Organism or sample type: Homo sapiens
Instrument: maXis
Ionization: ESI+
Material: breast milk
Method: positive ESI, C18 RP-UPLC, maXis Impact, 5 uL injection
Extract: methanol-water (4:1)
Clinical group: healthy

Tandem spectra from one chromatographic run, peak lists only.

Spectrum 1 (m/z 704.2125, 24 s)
strong (>30%): 365.105 362.097
medium (5-30%): 163.060 366.109 325.112
weak (<5%): 353.091 145.050

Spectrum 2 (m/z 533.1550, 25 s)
strong (>30%): 362.096 191.039 353.092 272.065
medium (5-30%): 200.044 281.071 182.033 263.062 321.050 279.038 344.086 363.100 261.029
weak (<5%): 242.055

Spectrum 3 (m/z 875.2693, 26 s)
strong (>30%): 362.097
medium (5-30%): 533.153 363.098
weak (<5%): 533.652 353.090

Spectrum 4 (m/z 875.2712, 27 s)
strong (>30%): 362.097
medium (5-30%): 533.156 363.099
weak (<5%): 353.093 533.659

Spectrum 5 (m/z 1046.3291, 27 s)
strong (>30%): 362.096 533.156
medium (5-30%): 365.106 533.658 363.099 343.123 534.156
weak (<5%): 163.059 325.113

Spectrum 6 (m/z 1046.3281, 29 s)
strong (>30%): 362.096 533.155
medium (5-30%): 533.657 365.104 363.099 163.060 534.157
weak (<5%): 325.112 343.122

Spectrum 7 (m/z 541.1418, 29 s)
strong (>30%): 277.000 397.049 379.034 295.008
medium (5-30%): 337.022 271.043 307.011 186.975 163.059 279.002 289.006 234.994 365.109 216.982

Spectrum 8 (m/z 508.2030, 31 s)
strong (>30%): 120.081 166.086
medium (5-30%): 121.083 365.105 149.060 167.090
weak (<5%): 131.051 126.058

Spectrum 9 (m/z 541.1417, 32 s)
strong (>30%): 276.999 379.032 397.046
medium (5-30%): 337.019 352.072 127.042 295.010 288.997 210.967 398.050 228.974 145.048 234.989 216.981

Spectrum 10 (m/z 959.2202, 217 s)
strong (>30%): 286.176
medium (5-30%): 211.146 183.150 287.177 858.910 385.246
weak (<5%): 859.151 189.124 184.149 401.238 858.388 830.879 686.419 504.776

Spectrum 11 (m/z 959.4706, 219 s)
strong (>30%): 286.176
medium (5-30%): 211.143 287.179 183.148 385.242 763.610
weak (<5%): 858.903 763.095 189.125 861.086 858.406 284.165 172.116 729.356

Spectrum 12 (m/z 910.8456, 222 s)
strong (>30%): 286.177 211.146 287.181
medium (5-30%): 120.080 233.166 183.151 189.122 233.077 259.094 184.153 157.137 509.232 753.878 616.682

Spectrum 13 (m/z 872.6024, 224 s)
strong (>30%): 286.176 183.149 157.134
medium (5-30%): 244.094 189.123 211.147 129.104 287.179 779.638 428.212 259.105 522.787 313.187 327.237

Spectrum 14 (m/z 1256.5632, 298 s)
strong (>30%): 226.119 183.149 211.144 323.171
medium (5-30%): 436.257 245.127 327.169 440.251 340.159 1143.635 169.135 473.232 136.077 198.124

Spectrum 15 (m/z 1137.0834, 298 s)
strong (>30%): 226.119 183.150 211.142 436.253
medium (5-30%): 323.172 410.237 453.247 169.137 367.233 268.163 511.287 324.226 245.128 327.164

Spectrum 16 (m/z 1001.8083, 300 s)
strong (>30%): 226.118 183.149 211.145
medium (5-30%): 245.128 323.173 436.256 115.085 227.117 136.075 169.134 282.180 268.166 453.247 198.121

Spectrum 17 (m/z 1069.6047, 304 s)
strong (>30%): 226.118 211.144 183.148 323.172 198.126
medium (5-30%): 436.255 511.289 354.181 624.372 339.201 640.381 598.312 470.243 197.126

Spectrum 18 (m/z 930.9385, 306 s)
strong (>30%): 226.117 211.144 183.150 115.087 198.123
medium (5-30%): 340.164 436.247 354.175 129.101 217.133 120.082 624.368 169.137 136.078

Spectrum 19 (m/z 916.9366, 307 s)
strong (>30%): 226.119 183.151 354.177
medium (5-30%): 211.143 697.374 323.171 511.286 624.373 169.132 327.166 453.247 198.127 217.135 507.223

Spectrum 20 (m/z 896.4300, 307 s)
strong (>30%): 226.117 183.149 211.145 115.086 198.124
medium (5-30%): 245.129 268.168 624.380 354.179 336.165 365.212 344.188 323.179 326.194

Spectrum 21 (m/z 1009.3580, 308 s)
strong (>30%): 226.120 211.144 183.148
medium (5-30%): 323.175 327.170 354.174 453.242 115.085 197.130 624.364 470.247 324.226 227.119 198.127

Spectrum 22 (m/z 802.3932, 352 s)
strong (>30%): 337.274
medium (5-30%): 338.278 220.037 250.046 556.292 557.300
weak (<5%): 152.067 221.039 466.127 268.060 623.032

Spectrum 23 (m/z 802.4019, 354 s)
strong (>30%): 337.273
medium (5-30%): 556.308 338.275 220.035 221.039 448.126 605.971
weak (<5%): 506.752 306.212 399.071 250.041 548.458 558.300 113.098

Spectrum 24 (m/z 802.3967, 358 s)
strong (>30%): 337.273 556.303
medium (5-30%): 538.291 557.305 338.277 152.071 586.309 220.037 539.295 294.074 140.071 568.298 170.080 604.319

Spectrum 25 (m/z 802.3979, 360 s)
strong (>30%): 337.274 556.303
medium (5-30%): 557.302 538.291 152.069 338.272 586.314 140.070 220.034 122.061 604.324 539.297 188.090 766.365

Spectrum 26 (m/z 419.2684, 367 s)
strong (>30%): 265.133 247.121
medium (5-30%): 283.141 229.112 211.101 248.125 266.137

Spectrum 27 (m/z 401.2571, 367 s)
strong (>30%): 265.132 247.122
medium (5-30%): 229.111 211.101 325.163 248.125 249.156
weak (<5%): 283.139

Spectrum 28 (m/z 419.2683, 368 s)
strong (>30%): 265.134 247.123
medium (5-30%): 229.112 211.104 283.138 248.125 266.135
weak (<5%): 230.118 249.122 419.270

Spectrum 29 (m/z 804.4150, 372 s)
strong (>30%): 339.288
medium (5-30%): 220.035 340.296 558.317 188.091 341.293 152.063 437.191 420.228 449.120 377.099 786.392 605.593 510.993

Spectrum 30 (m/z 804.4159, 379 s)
strong (>30%): 339.290 558.318
medium (5-30%): 559.319 540.305 588.331 340.298 152.070 122.067 570.326 804.409 294.071 480.310 543.326 393.134

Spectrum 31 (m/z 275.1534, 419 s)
strong (>30%): 275.154 257.144
medium (5-30%): 239.131 240.136
weak (<5%): 151.028 257.090 146.996 223.159 258.147 233.067 133.019 165.046 156.009 145.105

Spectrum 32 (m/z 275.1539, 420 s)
strong (>30%): 275.153
medium (5-30%): 257.143 239.130 240.144
weak (<5%): 146.997 258.142 223.168 123.014 115.004 219.056 177.068 212.924 156.024 203.098

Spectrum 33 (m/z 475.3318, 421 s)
strong (>30%): 275.153 293.162
medium (5-30%): 257.142 276.160 239.128
weak (<5%): 311.179 473.342

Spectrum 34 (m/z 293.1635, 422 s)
strong (>30%): 275.153 293.161
medium (5-30%): 257.141 239.128 276.155 213.146
weak (<5%): 179.092 240.137 162.018 219.180 207.048 121.028 173.044 277.183

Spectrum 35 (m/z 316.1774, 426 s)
strong (>30%): 275.154
medium (5-30%): 257.144 276.159 293.168 105.035 294.166 183.135 277.184 239.131 106.039 311.173 149.055 179.105 278.193

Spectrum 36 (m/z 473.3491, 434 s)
strong (>30%): 303.184 223.050 359.211 167.025 322.227 217.127 377.221
medium (5-30%): 285.175 267.159 285.244 321.194 112.026 149.012 131.001

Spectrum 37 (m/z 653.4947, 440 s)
strong (>30%): 325.235 351.250
medium (5-30%): 326.241 315.164 194.114 352.253
weak (<5%): 335.728 334.180 285.244 150.087 341.198 309.161 333.178 366.205

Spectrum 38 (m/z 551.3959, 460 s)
strong (>30%): 337.205 374.257 338.210 319.191
medium (5-30%): 374.758 197.119 167.022 355.221 149.011 206.127 337.278 123.118 393.228 375.756

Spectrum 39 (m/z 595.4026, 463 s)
strong (>30%): 335.189 317.179
medium (5-30%): 336.192 318.183
weak (<5%): 337.198 301.202

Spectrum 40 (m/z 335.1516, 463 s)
strong (>30%): 317.180 157.016 165.004 131.001 140.986 331.131 189.005
medium (5-30%): 156.980 149.010 329.124 126.986 168.994 166.999 174.992

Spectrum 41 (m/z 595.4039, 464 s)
strong (>30%): 335.189 317.178
medium (5-30%): 318.182 336.194 353.200
weak (<5%): 337.210 337.194

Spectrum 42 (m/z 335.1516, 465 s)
strong (>30%): 317.177 131.000 140.983
medium (5-30%): 165.000 172.992 166.999 179.019 170.992 331.131 189.009 318.178 169.008 205.049 197.046

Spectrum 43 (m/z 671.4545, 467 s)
strong (>30%): 335.190 337.205 317.179
medium (5-30%): 319.197 336.195 355.216 318.188 338.210 319.237 393.227 671.446
weak (<5%): 332.155 494.877 669.323

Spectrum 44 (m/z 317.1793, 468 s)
strong (>30%): 317.180
medium (5-30%): 197.992 185.055 223.087 243.097 269.151 201.048 128.987 233.131 244.234 256.264 257.102 315.210 245.107

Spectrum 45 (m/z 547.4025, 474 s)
strong (>30%): 311.190 329.200
medium (5-30%): 293.180 312.190 330.207

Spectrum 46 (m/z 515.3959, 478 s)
strong (>30%): 350.257 331.215 223.051 167.023 231.143 387.240 313.203
medium (5-30%): 405.253 295.196 131.002 350.757 240.147 313.273 149.011

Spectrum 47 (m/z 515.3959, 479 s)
strong (>30%): 331.215 350.255 223.048 387.243 231.142
medium (5-30%): 313.204 167.024 332.220 405.255 350.754 295.192 112.029 313.276 149.014

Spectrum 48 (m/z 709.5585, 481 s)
strong (>30%): 353.266 379.282
medium (5-30%): 380.285 354.270

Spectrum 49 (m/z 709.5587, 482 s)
strong (>30%): 353.267 379.282
medium (5-30%): 380.284 354.272

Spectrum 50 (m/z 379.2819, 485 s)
strong (>30%): 379.283
medium (5-30%): 189.007 107.085 169.013 194.016 177.004 334.153 336.166 352.176 377.270 140.983 130.999 199.046 280.129

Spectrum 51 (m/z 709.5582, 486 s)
strong (>30%): 379.282 353.267
medium (5-30%): 380.285 354.271

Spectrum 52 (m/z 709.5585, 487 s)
strong (>30%): 379.282 353.266
medium (5-30%): 380.285 354.269

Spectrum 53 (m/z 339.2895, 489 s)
strong (>30%): 337.205 189.006 170.995
medium (5-30%): 185.009 174.991 131.001 149.011 173.033 178.983 161.013 140.985 167.001 156.978 191.003

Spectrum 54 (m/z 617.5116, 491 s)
strong (>30%): 617.507 335.168 337.169
medium (5-30%): 540.009 339.165 336.167 334.166 338.173 353.179 352.182 333.162 335.254 354.187 189.004

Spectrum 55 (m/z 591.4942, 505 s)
strong (>30%): 591.495
medium (5-30%): 313.276 331.215 184.074 339.288 349.228 332.234 334.167 188.121 199.076 558.260 132.975 295.086 346.191

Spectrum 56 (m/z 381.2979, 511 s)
strong (>30%): 189.006 174.990 203.021 170.995 185.012 199.024 190.999
medium (5-30%): 161.011 187.006 157.014 153.022 176.988 167.037 116.984

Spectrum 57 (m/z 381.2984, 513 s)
strong (>30%): 189.005 174.992 185.010 170.995 130.999 199.026 167.037 143.001 203.020 176.984 157.016 181.052 149.011
medium (5-30%): 191.002

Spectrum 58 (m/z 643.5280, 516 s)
strong (>30%): 643.528
medium (5-30%): 641.934 184.074
weak (<5%): 641.419 339.288 153.004 155.024 111.114 361.274 252.043 383.272 125.021 135.118 271.075

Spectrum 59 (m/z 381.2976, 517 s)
strong (>30%): 189.006 174.990 203.020 381.298 185.009 170.995 191.003 131.001
medium (5-30%): 143.002 165.019 176.987 199.026 167.000 187.007

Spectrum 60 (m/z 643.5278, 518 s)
strong (>30%): 643.526
medium (5-30%): 171.010
weak (<5%): 339.284 641.967 641.927 111.080 641.430 392.304 361.266 321.227 182.099 102.951 283.148 462.339

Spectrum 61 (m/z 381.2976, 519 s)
strong (>30%): 189.006 174.989 185.010 381.297 170.995 199.027 191.003 130.999 143.001 167.035
medium (5-30%): 172.988 153.023 176.988 203.021

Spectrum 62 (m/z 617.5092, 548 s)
strong (>30%): 617.506
medium (5-30%): 540.022 331.958 351.955 393.971 225.077 290.803 475.987 603.533 187.004 391.993 200.873 455.979 478.012

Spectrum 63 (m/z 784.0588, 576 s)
strong (>30%): 184.074
medium (5-30%): 505.337 389.251 175.131 621.421 617.510
weak (<5%): 233.176 447.296 601.526 185.080

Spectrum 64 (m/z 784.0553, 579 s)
strong (>30%): 184.073
medium (5-30%): 185.075 617.508 447.294
weak (<5%): 621.428 563.385 115.076 506.336 503.310 737.510 564.378

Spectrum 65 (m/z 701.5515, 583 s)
strong (>30%): 184.074
medium (5-30%): 337.274 339.285 225.038 285.010 341.012 300.058 365.252 185.072
weak (<5%): 438.298 121.096 518.493 359.027 603.537

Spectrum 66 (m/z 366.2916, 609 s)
strong (>30%): 309.222 366.293 281.193 323.241
medium (5-30%): 310.222 243.172 351.267 352.269 213.125 270.198 137.136 199.115 185.100 267.178

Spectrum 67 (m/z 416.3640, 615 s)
strong (>30%): 151.076
medium (5-30%): 416.365 191.107 150.067 152.080 177.091
weak (<5%): 205.121 164.084 192.112

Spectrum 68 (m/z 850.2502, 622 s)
strong (>30%): 355.071 299.063 371.101 359.028 429.086 356.071
medium (5-30%): 357.063 373.078 223.060 300.061 115.077 281.048 304.015 301.068

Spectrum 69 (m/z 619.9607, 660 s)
strong (>30%): 540.005 477.998 393.968
medium (5-30%): 455.988 475.987 541.016 351.963 558.014 564.003 413.974 395.958 416.013 291.279 457.980

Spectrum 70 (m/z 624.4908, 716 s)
strong (>30%): 622.027
medium (5-30%): 477.989 540.006 151.150 313.268 578.524 539.318 149.130 558.016 497.297 415.969 220.016 168.045 107.084

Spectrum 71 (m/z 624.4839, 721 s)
strong (>30%): 622.028
medium (5-30%): 540.008 477.987 413.975 331.958 313.278
weak (<5%): 189.006 329.954 558.018 478.981 373.964 223.101 269.937 177.006

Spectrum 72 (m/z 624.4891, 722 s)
strong (>30%): 622.027
medium (5-30%): 540.006
weak (<5%): 477.990
